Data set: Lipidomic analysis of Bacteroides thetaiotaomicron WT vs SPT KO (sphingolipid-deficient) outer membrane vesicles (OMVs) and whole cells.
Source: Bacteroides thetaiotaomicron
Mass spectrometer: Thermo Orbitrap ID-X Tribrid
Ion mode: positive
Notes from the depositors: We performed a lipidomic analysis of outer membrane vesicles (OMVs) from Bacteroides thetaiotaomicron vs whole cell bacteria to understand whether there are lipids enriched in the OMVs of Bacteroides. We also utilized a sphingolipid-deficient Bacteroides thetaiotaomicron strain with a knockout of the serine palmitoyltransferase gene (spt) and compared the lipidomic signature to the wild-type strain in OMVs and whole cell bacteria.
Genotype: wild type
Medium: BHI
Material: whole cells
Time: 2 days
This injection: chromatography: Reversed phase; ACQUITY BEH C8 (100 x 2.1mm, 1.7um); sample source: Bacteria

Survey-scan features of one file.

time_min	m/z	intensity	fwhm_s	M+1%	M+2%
7.97	1340.566	2.8e5	2	225	-
7.97	997.190	2.7e5	2	73	-
7.97	1336.457	2.7e5	2	83	-
7.97	1350.990	2.5e5	2	96	-
7.97	1340.230	2.4e5	2	-	-
7.97	1333.453	2.1e5	2	-	-
7.97	1326.920	2.1e5	4	94	-
7.97	1355.931	2.1e5	3	82	-
7.97	1008.681	2.0e5	5	-	-
7.97	216.714	1.8e5	2	-	-
7.97	554.514	1.8e5	3	-	-
7.97	1023.159	1.7e5	3	95	-
7.97	1378.360	1.7e5	4	-	-
7.97	1363.918	1.4e5	3	-	-
7.97	1058.142	1.3e5	4	117	-
7.97	725.927	1.0e5	3	-	-
7.97	1108.757	9.7e4	4	235	-
7.97	216.603	9.4e4	2	-	-
7.98	683.981	4.8e5	4	82	-
7.98	1019.706	3.0e5	3	83	-
7.98	538.519	2.8e5	2	43	-
7.98	694.972	2.2e5	6	72	-
7.98	1325.969	2.0e5	4	96	-
7.98	1325.576	2.0e5	3	-	-
7.98	1328.012	1.4e5	3	-	-
7.98	1028.190	8.7e4	2	-	-
7.99	1024.649	4.7e5	4	35	-
7.99	1349.886	4.3e5	4	-	-
7.99	691.933	3.4e5	4	-	-
7.99	1360.375	3.0e5	4	-	-
7.99	688.924	2.9e5	4	-	-
7.99	1314.971	2.0e5	6	127	-
7.99	1205.998	1.7e5	2	74	-
7.99	684.984	1.7e5	5	-	-
7.99	1277.966	1.7e5	3	-	-
7.99	1042.133	1.5e5	3	71	-
7.99	986.700	1.5e5	4	-	-
7.99	344.715	1.1e5	4	-	-
7.99	1006.679	3.3e5	4	-	-
7.99	628.526	3.1e5	3	-	-
7.99	558.537	2.5e5	3	-	-
7.99	832.396	2.1e5	6	-	-
7.99	1325.424	1.7e5	3	114	-
7.99	1282.950	1.7e5	4	77	-
7.99	1001.694	1.6e5	3	-	-
7.99	918.663	1.4e5	1	-	-
7.99	1227.980	1.2e5	3	-	-
8.00	1344.404	2.1e5	5	-	-
8.00	1393.442	1.9e5	3	-	-
8.00	1403.432	1.9e5	3	116	-
8.00	1411.916	1.4e5	3	-	-
8.00	738.528	1.3e5	3	-	-
8.00	549.488	1.1e5	3	-	-
8.00	1384.959	1.0e5	2	-	-
8.00	1009.680	1.0e5	4	-	-
8.00	1263.978	8.9e4	3	-	-
8.01	742.971	4.4e5	3	72	-
8.01	1170.886	3.2e5	2	74	-
8.01	1067.704	2.6e5	4	106	-
8.01	1078.695	2.4e5	3	102	-
8.01	1355.971	1.7e5	4	-	-
8.01	579.460	1.5e5	2	-	-
8.01	1490.950	1.2e5	2	87	-
8.01	683.940	3.0e5	4	-	-
8.01	1468.968	3.0e5	4	112	54
8.01	1148.904	2.8e5	3	78	-
8.01	1392.940	2.4e5	2	-	-
8.01	574.504	1.9e5	3	-	-
8.01	1314.434	1.9e5	4	102	-
8.01	635.488	1.8e5	4	-	-
8.01	826.544	1.4e5	2	-	-
8.01	1061.876	1.3e5	2	-	-
8.01	1336.415	1.2e5	2	84	-
8.01	782.938	1.1e5	7	-	-
8.01	1418.422	1.1e5	3	113	-
8.01	1422.906	1.1e5	4	-	-
8.01	1406.932	9.0e4	2	146	-
8.01	1093.689	8.3e4	3	79	-
8.01	772.449	8.0e4	5	-	-
8.01	1097.669	7.3e4	2	-	-
8.01	1429.913	6.9e4	3	-	-
8.02	989.701	3.2e5	3	130	-
8.02	1460.002	2.9e5	2	82	-
8.02	1273.984	2.7e5	2	69	33
8.02	1000.691	2.3e5	4	119	-
8.02	1455.047	2.1e5	2	72	-
8.02	557.489	2.0e5	3	39	-
8.02	1320.041	1.8e5	2	68	-
8.02	1011.682	1.8e5	3	-	-
8.02	1202.947	1.7e5	2	54	-
8.02	1063.724	1.5e5	3	77	-
8.02	1484.934	1.4e5	3	90	-
8.02	753.961	1.4e5	4	97	-
8.02	1269.029	1.3e5	3	77	-
8.02	399.286	1.3e5	3	-	-
8.02	1013.187	7.1e4	3	-	-
8.03	536.468	4.4e5	3	25	-
8.03	699.563	4.0e5	2	45	-
8.03	1438.020	3.2e5	3	114	43
8.03	1328.926	3.1e5	4	87	-
